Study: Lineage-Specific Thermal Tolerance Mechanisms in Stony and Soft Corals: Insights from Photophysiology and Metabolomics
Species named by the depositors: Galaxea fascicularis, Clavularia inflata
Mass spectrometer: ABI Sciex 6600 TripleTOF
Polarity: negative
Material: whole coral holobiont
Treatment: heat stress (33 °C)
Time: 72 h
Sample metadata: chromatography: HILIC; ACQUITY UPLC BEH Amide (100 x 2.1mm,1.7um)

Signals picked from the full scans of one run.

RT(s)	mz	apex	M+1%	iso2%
48	118.965	9.6e5	-	-
48	93.009	9.5e6	-	-
48	553.269	6.8e6	-	-
48	295.301	4.0e6	-	-
48	311.187	3.8e6	-	-
48	836.496	3.3e6	-	-
48	82.041	2.9e6	-	-
48	531.219	2.9e6	-	-
48	208.062	2.2e6	-	-
48	855.526	1.8e6	-	-
48	419.208	1.7e6	-	-
48	857.542	1.5e6	-	-
48	389.164	1.4e6	-	-
48	107.025	1.3e6	-	-
48	172.063	1.1e6	-	-
49	247.170	7.2e6	-	-
49	810.480	6.5e6	78	-
49	418.263	6.4e6	-	-
49	109.004	6.0e6	-	-
49	89.015	4.3e6	-	-
49	769.489	3.7e6	-	-
49	281.285	3.3e6	-	-
49	112.004	3.1e6	-	-
49	361.239	2.7e6	-	-
49	183.031	2.4e6	-	-
49	998.560	2.2e6	-	-
49	93.021	1.8e6	-	-
49	195.041	1.5e6	-	-
49	814.512	1.4e6	-	-
49	72.993	1.2e6	-	-
50	429.278	7.4e6	-	-
50	129.056	6.7e6	-	-
50	373.275	5.8e6	-	-
50	812.495	5.0e6	55	-
50	827.496	4.4e6	48	-
50	1171.743	4.2e6	79	-
50	82.030	3.8e6	-	-
50	573.421	2.6e6	-	-
50	782.615	2.0e6	-	-
50	94.981	2.0e6	-	-
50	517.204	2.0e6	-	-
50	150.056	1.6e6	-	-
50	835.563	1.5e6	-	-
50	172.843	1.4e6	-	-
50	778.541	1.3e6	-	-
50	401.246	8.2e6	-	-
50	375.291	7.2e6	33	-
50	807.530	6.3e6	54	22
50	829.512	6.3e6	72	25
50	392.248	5.6e6	-	-
50	100.817	3.2e6	-	-
50	439.180	2.4e6	-	-
50	253.254	2.3e6	-	-
50	427.262	2.2e6	-	-
50	102.010	1.9e6	-	-
50	558.401	1.8e6	-	-
50	969.523	1.6e6	-	-
50	843.521	1.5e6	-	-
50	146.000	1.5e6	-	-
51	353.233	9.6e6	-	-
51	849.403	5.8e6	38	-
51	391.286	4.6e6	-	-
51	948.655	3.8e6	51	-
51	976.686	3.7e6	72	-
52	293.212	4.0e6	-	-
52	847.399	3.4e6	77	-
52	851.414	3.0e6	59	-
52	875.421	1.9e6	-	-
52	135.012	1.4e6	-	-
52	710.436	1.8e6	-	-
52	873.416	1.3e6	-	-
53	652.343	6.5e6	42	-
53	507.168	3.1e6	-	-
53	170.920	1.6e6	-	-
53	180.837	1.4e6	-	-
54	413.291	1.0e7	26	-
54	654.342	8.2e6	36	-
54	483.188	8.1e6	29	97
54	638.328	4.9e6	43	-
54	505.170	4.5e6	-	-
54	462.371	3.0e6	-	-
54	881.392	2.6e6	-	-
54	879.389	2.1e6	60	-
54	641.329	2.0e6	-	-
54	170.011	1.7e6	-	-
54	666.323	5.2e6	-	-
54	668.319	4.9e6	-	-
54	321.987	3.2e6	-	-
54	319.989	2.6e6	-	-
55	140.919	4.7e6	-	-
55	78.912	3.5e6	-	-
55	78.927	3.5e6	-	-
55	78.926	3.4e6	-	-
55	865.544	3.4e6	-	-
55	878.550	1.3e6	-	-
55	169.015	1.2e6	-	-
56	184.823	9.9e6	-	-
56	180.827	9.6e6	-	-
56	179.868	4.4e6	-	-
56	640.326	4.2e6	-	-
56	243.766	3.8e6	-	-
56	196.801	2.1e6	-	-
56	831.482	1.6e6	-	-
56	267.983	1.3e6	-	-
56	816.463	1.2e6	-	-
56	177.870	9.5e6	-	-
56	236.756	5.4e6	-	-
56	175.872	5.1e6	-	-
56	863.545	3.7e6	-	-
56	865.396	1.7e6	-	-
56	197.012	8.2e5	-	-
57	242.749	5.1e6	-	-
57	176.850	3.2e6	-	-
57	198.799	2.8e6	-	-
57	241.768	2.5e6	-	-
57	245.763	2.1e6	-	-
57	818.462	1.8e6	-	-
57	256.058	1.7e6	-	-
57	286.740	1.3e6	-	-
58	142.917	5.2e6	-	-
58	696.370	2.8e6	-	-
58	843.499	1.5e6	-	-
58	864.540	7.6e6	-	-
58	698.368	3.3e6	-	-
58	682.354	3.1e6	55	84
58	781.595	2.4e6	-	-
58	846.501	1.6e6	-	-
58	461.191	1.6e6	-	-
58	172.918	1.5e6	-	-
59	675.349	8.2e6	32	98
59	179.844	6.6e6	21	96
59	874.533	4.4e6	48	103
59	198.006	2.2e6	-	-
59	848.525	1.8e6	66	-
59	610.297	1.8e6	-	-
59	463.225	1.5e6	-	-
59	845.497	1.5e6	-	-
59	950.514	1.3e6	-	-
59	956.481	1.1e6	-	-
59	860.520	1.0e6	-	-
59	862.542	7.9e6	-	-
59	850.525	2.4e6	61	-
59	463.379	2.1e6	-	-
59	612.295	2.0e6	-	-
59	593.216	1.7e6	-	-
59	80.879	1.6e6	-	-
59	269.981	1.5e6	-	-
59	463.189	1.5e6	-	-
59	180.837	1.4e6	-	-
59	417.147	1.3e6	-	-
59	415.148	9.5e5	-	-
60	229.002	9.3e6	-	-
60	806.479	3.6e6	46	100
60	589.202	2.2e6	-	-
60	911.498	1.8e6	-	-
60	591.199	1.5e6	-	-
60	833.480	1.3e6	-	-
61	595.422	2.8e6	42	-
61	736.521	2.1e6	-	-
61	263.165	2.0e6	-	-
61	299.202	1.8e6	-	-
61	952.516	1.4e6	-	-
61	507.186	1.3e6	-	-
61	181.026	1.2e6	-	-
61	487.202	9.4e5	-	-
61	588.412	8.2e6	34	-
61	381.265	6.8e6	23	-
61	267.197	6.5e6	23	-
61	393.301	5.4e6	20	-
61	654.359	4.3e6	41	108
61	407.207	3.0e6	-	-
61	434.258	2.7e6	-	-
61	385.260	2.7e6	-	-
61	523.258	1.6e6	-	-
61	277.181	1.3e6	-	-
61	181.123	8.9e5	-	-
62	544.386	7.9e6	36	-
62	303.233	7.9e6	23	-
62	417.241	6.5e6	32	-
62	293.212	6.4e6	20	-
62	281.249	4.0e6	21	-
62	885.483	3.2e6	74	-
62	253.217	2.5e6	-	-
62	227.165	2.3e6	-	-
62	297.244	2.0e6	-	-
62	152.996	1.9e6	-	-
62	227.202	1.8e6	-	-
62	295.191	1.6e6	-	-
62	912.501	1.3e6	-	-
62	994.695	1.2e6	-	-
62	145.016	1.2e6	-	-
62	274.987	1.0e6	-	-
62	304.811	9.1e5	-	-
63	337.239	9.8e6	24	-
63	291.197	7.5e6	-	-
63	782.616	5.1e6	-	-
63	347.259	4.3e6	26	-
63	359.223	3.7e6	-	-
63	121.004	3.5e6	-	-
63	279.233	3.0e6	-	-
63	377.197	1.7e6	-	-
63	161.011	1.6e6	-	-
63	768.599	1.5e6	-	-
63	361.238	1.2e6	-	-
63	752.558	1.1e6	-	-
63	375.291	1.1e6	-	-
63	195.103	9.0e5	-	-
63	133.052	8.3e5	-	-
63	408.242	1.0e7	-	-
63	94.981	3.8e6	-	-
63	726.553	3.8e6	-	-
63	950.671	3.4e6	-	-
63	313.181	1.4e6	-	-
63	323.222	1.3e6	-	-
63	602.464	1.2e6	-	-
63	149.977	6.6e5	-	-
64	435.202	7.5e6	31	-
64	134.000	6.7e6	-	-
64	271.207	2.2e6	-	-
64	113.024	1.9e6	-	-
64	167.036	1.6e6	-	-
64	182.010	1.5e6	-	-
64	281.176	1.5e6	-	-
64	118.041	1.5e6	-	-
64	170.011	1.4e6	-	-
64	302.221	1.1e6	-	-
64	115.030	1.1e6	-	-
64	80.002	9.4e5	-	-
64	166.051	9.1e5	-	-
64	347.008	8.1e5	-	-
65	295.228	7.0e6	-	-
65	741.507	2.2e6	-	-
65	129.970	2.0e6	-	-
65	588.448	2.0e6	-	-
65	271.228	1.9e6	-	-
65	353.233	1.7e6	-	-
65	327.233	1.6e6	-	-
65	324.039	1.5e6	-	-
65	637.429	1.5e6	-	-
65	99.009	1.4e6	-	-
65	142.041	1.4e6	-	-
65	367.216	1.4e6	-	-
65	113.036	1.3e6	-	-
65	837.612	1.2e6	-	-
65	1069.557	1.1e6	-	-
65	917.575	1.1e6	-	-
65	122.000	7.1e6	-	-
65	315.197	5.7e6	24	-
65	366.273	4.4e6	-	-
65	130.041	4.1e6	-	-
65	576.438	2.3e6	-	-
65	299.259	2.1e6	-	-
65	447.325	2.1e6	-	-
65	462.299	1.8e6	-	-
65	193.000	1.7e6	-	-
65	951.673	1.5e6	-	-
66	339.218	7.6e6	-	-
66	114.934	3.1e6	-	-
66	834.549	2.1e6	-	-
66	403.279	1.8e6	-	-
66	151.015	1.4e6	-	-
66	155.072	1.4e6	-	-
66	351.254	1.3e6	-	-
67	135.020	5.8e6	-	-
67	982.723	2.5e6	-	-
67	405.193	1.8e6	-	-
67	119.036	1.5e6	-	-
67	296.231	1.4e6	-	-
67	83.001	1.3e6	-	-
67	212.057	1.2e6	-	-
67	97.004	1.1e6	-	-
67	838.486	2.9e6	-	-
67	797.547	2.8e6	-	-
67	375.218	2.3e6	-	-
67	279.197	1.8e6	-	-
67	332.195	1.2e6	-	-
68	90.010	9.1e6	-	-
68	106.041	8.0e6	-	-
68	812.566	4.2e6	-	-
68	839.497	4.0e6	63	-
68	229.181	2.4e6	-	-
68	835.466	2.2e6	-	-
68	101.319	2.1e6	-	-
68	487.280	2.1e6	-	-
68	124.999	1.9e6	-	-
68	401.246	1.9e6	-	-
68	101.571	1.3e6	-	-
68	133.016	1.1e6	-	-
69	429.278	2.1e6	-	-
69	915.562	1.5e6	-	-
69	837.483	6.1e6	-	-
69	106.981	5.7e6	-	-
69	813.483	5.2e6	41	-
69	101.321	5.1e6	-	-
69	150.998	3.6e6	-	-
69	967.706	3.4e6	-	-
69	188.399	3.0e6	-	-
69	783.531	2.9e6	47	-
69	209.118	2.7e6	-	-
69	161.995	2.7e6	-	-
69	208.000	2.6e6	-	-
69	820.532	2.3e6	-	-
69	107.025	2.0e6	-	-
69	181.016	1.5e6	-	-
70	980.717	9.6e6	55	-
70	205.000	8.9e6	-	-
70	811.562	6.8e6	-	-
70	833.545	4.3e6	-	-
70	665.395	2.8e6	-	-
70	84.830	2.4e6	-	-
70	183.003	2.4e6	-	-
70	954.693	2.3e6	-	-
70	85.054	2.2e6	-	-
70	436.292	2.2e6	-	-
70	149.999	2.1e6	-	-
70	251.165	2.1e6	-	-
70	712.537	1.7e6	-	-
71	106.005	4.8e6	-	-
71	136.943	2.2e6	-	-
71	93.021	2.2e6	-	-
71	94.005	1.9e6	-	-
71	463.319	1.8e6	-	-
71	118.927	1.7e6	-	-
71	419.256	1.6e6	-	-
71	170.046	1.1e6	-	-
71	269.212	9.8e6	18	-
71	199.134	5.0e6	-	-
71	117.021	4.6e6	-	-
71	391.295	3.8e6	-	-
71	78.959	1.9e6	-	-
71	397.260	1.8e6	-	-
71	773.529	1.7e6	-	-
71	421.272	1.5e6	-	-
71	189.005	1.5e6	-	-
72	172.025	3.8e6	-	-
72	126.905	3.2e6	-	-
72	137.995	1.7e6	-	-
72	136.015	1.7e6	-	-
72	151.015	1.7e6	-	-
73	116.025	9.2e6	-	-
73	966.701	4.9e6	-	-
73	79.957	4.0e6	-	-
73	491.187	3.5e6	-	-
73	816.501	2.6e6	-	-
73	230.013	2.3e6	-	-
73	628.327	1.5e6	-	-
73	588.448	1.2e6	-	-
73	771.518	4.8e6	50	-
73	161.011	1.6e6	-	-
73	104.025	1.5e6	-	-
73	182.047	1.4e6	-	-
73	80.002	1.3e6	-	-
73	156.057	9.7e5	-	-
74	331.192	6.1e6	25	-
74	96.009	4.8e6	-	-
74	819.529	4.7e6	-	-
74	167.108	3.9e6	-	-
74	938.671	3.8e6	63	-
74	817.511	2.8e6	44	-
74	88.004	2.0e6	-	-
74	381.265	1.7e6	-	-
74	145.016	1.4e6	-	-
74	373.202	1.3e6	-	-
74	188.002	1.3e6	-	-
74	611.410	1.1e6	-	-
74	375.231	1.1e6	-	-
74	745.502	9.0e5	-	-
75	118.005	8.0e6	-	-
75	815.498	5.4e6	-	-
75	477.172	3.2e6	40	-
75	313.181	2.5e6	-	-
75	391.180	2.0e6	-	-
75	462.299	1.8e6	-	-
75	304.236	1.1e6	-	-
75	266.184	1.1e6	-	-
75	283.275	9.2e5	-	-
75	126.974	8.5e5	-	-
75	106.041	8.2e6	-	-
75	924.655	5.3e6	51	24
75	124.040	2.6e6	-	-
75	200.986	1.2e6	-	-
75	949.592	8.9e5	-	-
75	413.164	7.9e5	-	-
75	111.045	7.0e5	-	-
76	387.148	4.0e6	26	-
76	363.231	2.7e6	-	-
76	148.040	2.1e6	-	-
76	790.487	1.9e6	-	-
76	779.499	1.5e6	-	-
76	449.304	1.3e6	-	-
76	136.999	1.2e6	-	-
76	596.393	1.1e6	-	-
76	887.529	1.1e6	-	-
76	1067.542	1.1e6	-	-
76	94.313	1.0e6	-	-
76	128.035	9.9e5	-	-
76	787.467	9.6e5	-	-
76	197.058	7.5e5	-	-
76	88.169	7.4e5	-	-
76	180.034	7.3e5	-	-
